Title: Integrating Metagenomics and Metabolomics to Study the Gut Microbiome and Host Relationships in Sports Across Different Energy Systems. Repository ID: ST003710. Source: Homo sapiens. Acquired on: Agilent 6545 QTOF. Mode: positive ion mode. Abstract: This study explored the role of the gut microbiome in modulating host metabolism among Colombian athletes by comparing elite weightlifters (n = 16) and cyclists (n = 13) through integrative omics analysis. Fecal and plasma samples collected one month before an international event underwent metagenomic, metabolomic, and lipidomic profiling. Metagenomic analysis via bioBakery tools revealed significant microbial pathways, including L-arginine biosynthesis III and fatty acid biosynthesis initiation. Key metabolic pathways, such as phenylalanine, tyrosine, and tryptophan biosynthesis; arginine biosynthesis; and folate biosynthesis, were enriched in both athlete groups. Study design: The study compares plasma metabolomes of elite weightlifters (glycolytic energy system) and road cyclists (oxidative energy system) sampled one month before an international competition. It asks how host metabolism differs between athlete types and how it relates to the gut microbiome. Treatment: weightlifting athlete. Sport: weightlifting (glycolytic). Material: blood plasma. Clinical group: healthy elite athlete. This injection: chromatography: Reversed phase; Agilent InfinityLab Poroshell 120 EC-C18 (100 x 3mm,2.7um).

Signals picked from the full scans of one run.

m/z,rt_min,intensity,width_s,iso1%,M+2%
796.738,17.04,2.0e3,8,-,-
702.414,17.04,1.9e3,15,-,-
850.606,17.04,1.7e3,7,-,-
177.055,17.05,7.3e3,17,-,-
607.392,17.05,5.6e3,24,56,-
549.411,17.05,3.2e3,4,-,-
163.112,17.05,3.2e3,14,-,-
564.433,17.05,2.9e3,8,-,-
694.546,17.05,2.6e3,17,-,-
874.788,17.05,1.9e3,25,-,-
405.374,17.07,8.2e3,6,35,-
391.358,17.07,7.4e3,8,-,-
280.235,17.07,6.3e3,10,-,-
696.616,17.07,3.7e3,7,-,-
598.511,17.07,3.0e3,20,-,-
383.331,17.07,2.9e3,21,-,-
799.638,17.07,2.7e3,15,-,-
139.112,17.07,2.7e3,19,-,-
119.085,17.07,2.2e3,22,-,-
957.019,17.07,2.0e3,11,-,-
435.385,17.07,1.7e3,9,-,-
304.332,17.07,1.7e3,8,-,-
542.427,17.09,4.1e3,111,-,-
637.160,17.09,3.0e3,5,-,-
135.117,17.09,2.3e3,8,-,-
1075.305,17.09,2.1e3,50,-,-
631.165,17.10,8.0e3,5,-,-
1070.717,17.10,7.9e3,5,-,-
1068.703,17.10,7.4e3,4,61,-
667.185,17.10,6.5e3,5,49,-
1064.669,17.10,5.4e3,5,63,-
253.098,17.10,4.9e3,5,-,-
271.144,17.10,4.7e3,5,-,-
619.196,17.10,3.9e3,4,-,-
645.255,17.10,3.8e3,5,-,-
599.250,17.10,3.3e3,4,-,-
225.102,17.10,3.2e3,4,-,-
429.089,17.10,2.1e3,11,-,-
687.185,17.12,8.7e3,11,-,-
688.183,17.12,6.7e3,12,44,-
605.236,17.12,6.3e3,6,-,-
606.243,17.12,4.3e3,6,-,-
315.254,17.12,3.2e3,10,-,-
478.198,17.12,2.9e3,4,-,-
277.217,17.12,2.5e3,15,-,-
633.499,17.12,2.0e3,11,-,-
297.243,17.14,8.1e3,7,-,-
577.127,17.14,3.9e3,19,57,-
327.382,17.14,3.7e3,90,-,-
489.418,17.14,3.4e3,4,-,-
221.085,17.14,3.0e3,21,-,-
635.483,17.14,2.6e3,8,-,-
295.227,17.14,2.2e3,6,-,-
462.416,17.15,6.2e3,5,-,-
626.216,17.15,5.6e3,7,61,42
281.051,17.15,5.5e3,27,-,-
445.389,17.15,5.5e3,6,-,-
511.397,17.15,3.2e3,4,-,-
352.357,17.15,2.6e3,5,-,-
503.409,17.15,1.9e3,6,-,-
789.562,17.17,8.6e3,4,-,-
711.543,17.17,7.6e3,6,49,-
725.556,17.17,7.4e3,7,54,-
814.575,17.17,6.3e3,6,42,-
751.570,17.17,6.3e3,7,-,-
401.363,17.17,5.2e3,5,-,-
752.520,17.17,5.1e3,11,-,-
553.485,17.17,5.1e3,6,-,-
279.249,17.17,3.8e3,8,-,-
546.420,17.17,3.7e3,16,-,-
835.663,17.17,3.5e3,68,84,-
799.545,17.17,3.4e3,20,-,-
695.507,17.17,3.4e3,23,-,-
467.372,17.17,3.3e3,7,-,-
575.497,17.17,3.2e3,5,-,-
1074.307,17.17,3.1e3,59,-,-
149.059,17.17,3.0e3,40,-,-
830.621,17.17,2.8e3,12,-,-
753.571,17.17,2.7e3,23,-,-
794.721,17.17,2.6e3,70,-,-
902.463,17.17,2.4e3,21,-,-
723.543,17.17,2.4e3,11,-,-
844.525,17.17,2.2e3,7,-,-
859.602,17.17,2.0e3,4,-,-
557.457,17.19,7.7e3,5,46,-
565.404,17.19,7.2e3,8,-,-
833.647,17.19,4.4e3,27,-,-
778.576,17.19,4.3e3,7,-,-
403.359,17.19,3.7e3,29,-,-
816.631,17.19,3.1e3,25,-,-
818.514,17.19,2.9e3,5,-,-
535.472,17.19,2.8e3,5,-,-
565.446,17.19,2.4e3,5,-,-
820.524,17.19,2.1e3,6,-,-
587.457,17.19,2.1e3,12,-,-
816.704,17.19,2.0e3,5,-,-
691.567,17.20,6.2e3,52,-,-
564.397,17.20,5.7e3,8,-,-
741.644,17.20,3.0e3,62,-,-
613.443,17.20,2.7e3,6,-,-
729.528,17.20,2.5e3,13,-,-
805.615,17.20,2.3e3,48,-,-
829.614,17.20,2.0e3,9,-,-
517.388,17.20,1.8e3,11,-,-
891.500,17.20,1.8e3,5,-,-
133.101,17.20,1.7e3,8,-,-
609.450,17.20,1.7e3,5,-,-
402.359,17.22,2.9e3,103,-,-
1073.309,17.22,2.8e3,65,-,-
863.791,17.22,2.4e3,30,-,-
721.586,17.22,2.3e3,9,-,-
849.553,17.22,2.3e3,9,-,-
720.587,17.22,2.2e3,13,-,-
796.704,17.22,2.0e3,9,-,-
741.553,17.22,2.0e3,15,-,-
928.477,17.22,2.0e3,22,-,-
860.622,17.22,1.9e3,4,-,-
767.703,17.22,1.9e3,7,-,-
299.351,17.24,7.9e3,40,-,-
767.656,17.24,3.8e3,43,-,-
421.368,17.24,3.5e3,15,-,-
399.252,17.24,2.1e3,6,-,-
571.431,17.24,2.0e3,7,-,-
825.655,17.24,1.9e3,6,-,-
942.677,17.25,2.3e3,29,-,-
283.264,17.25,2.1e3,10,-,-
537.536,17.27,7.2e3,20,39,-
758.223,17.27,5.7e3,58,-,-
163.148,17.27,4.1e3,7,-,-
429.374,17.27,3.7e3,16,-,-
886.525,17.27,3.1e3,65,-,-
927.666,17.27,2.8e3,37,85,-
664.625,17.27,2.7e3,18,-,-
559.517,17.27,2.7e3,19,-,-
451.376,17.29,7.3e3,5,-,-
822.634,17.29,6.2e3,94,57,-
586.453,17.29,4.4e3,45,-,-
564.472,17.29,3.8e3,20,-,-
740.642,17.30,5.7e3,55,-,-
883.495,17.30,4.5e3,43,-,-
573.451,17.30,4.5e3,23,-,-
766.692,17.30,3.6e3,23,-,-
411.384,17.30,3.5e3,6,-,-
824.646,17.30,3.0e3,29,-,-
950.478,17.30,2.9e3,40,-,-
809.740,17.30,2.1e3,29,-,-
823.602,17.30,1.9e3,15,-,-
687.185,17.32,5.9e3,13,-,-
571.494,17.32,4.2e3,14,-,-
1037.282,17.32,3.6e3,67,71,-
445.121,17.32,3.3e3,28,-,-
902.814,17.32,2.1e3,19,-,-
531.440,17.32,1.7e3,7,-,-
985.257,17.34,8.4e3,74,-,-
850.785,17.34,3.8e3,44,-,-
133.086,17.34,3.4e3,90,-,-
59.049,17.34,2.7e3,11,-,-
799.635,17.34,2.6e3,16,-,-
635.487,17.34,2.4e3,6,-,-
719.572,17.34,2.0e3,11,-,-
850.611,17.34,1.9e3,11,-,-
908.793,17.34,1.6e3,8,-,-
572.440,17.34,1.6e3,13,-,-
563.468,17.35,8.8e3,22,-,-
121.040,17.35,7.4e3,5,-,-
93.034,17.35,6.5e3,4,-,-
279.160,17.35,6.3e3,4,-,-
551.468,17.35,6.1e3,7,45,-
569.479,17.35,3.6e3,9,-,-
854.654,17.35,2.8e3,16,75,-
728.581,17.35,2.8e3,28,-,-
823.759,17.35,2.4e3,19,-,-
992.749,17.35,2.1e3,28,-,-
889.807,17.37,4.6e3,40,-,-
1014.766,17.37,4.0e3,74,108,-
613.523,17.37,3.4e3,8,-,-
610.504,17.37,3.3e3,4,-,-
406.376,17.37,3.1e3,15,-,-
740.674,17.37,2.3e3,17,-,-
898.463,17.37,2.0e3,37,-,-
885.511,17.37,1.9e3,13,-,-
804.706,17.37,1.8e3,7,-,-
516.425,17.38,7.3e3,14,-,-
855.576,17.38,7.2e3,17,-,-
253.253,17.38,5.3e3,5,-,-
299.259,17.38,3.6e3,23,-,-
779.584,17.38,3.4e3,17,-,-
223.064,17.38,3.0e3,20,-,-
601.480,17.38,2.9e3,23,-,-
1036.779,17.38,2.9e3,90,88,-
866.502,17.38,2.7e3,38,-,-
298.380,17.38,2.3e3,170,-,-
824.613,17.38,2.2e3,15,-,-
101.060,17.40,8.2e3,6,-,-
371.317,17.40,7.5e3,4,-,-
393.298,17.40,5.9e3,5,-,-
111.044,17.40,5.6e3,5,-,-
517.429,17.40,4.1e3,11,-,-
547.433,17.40,3.5e3,24,-,-
549.451,17.40,3.3e3,13,-,-
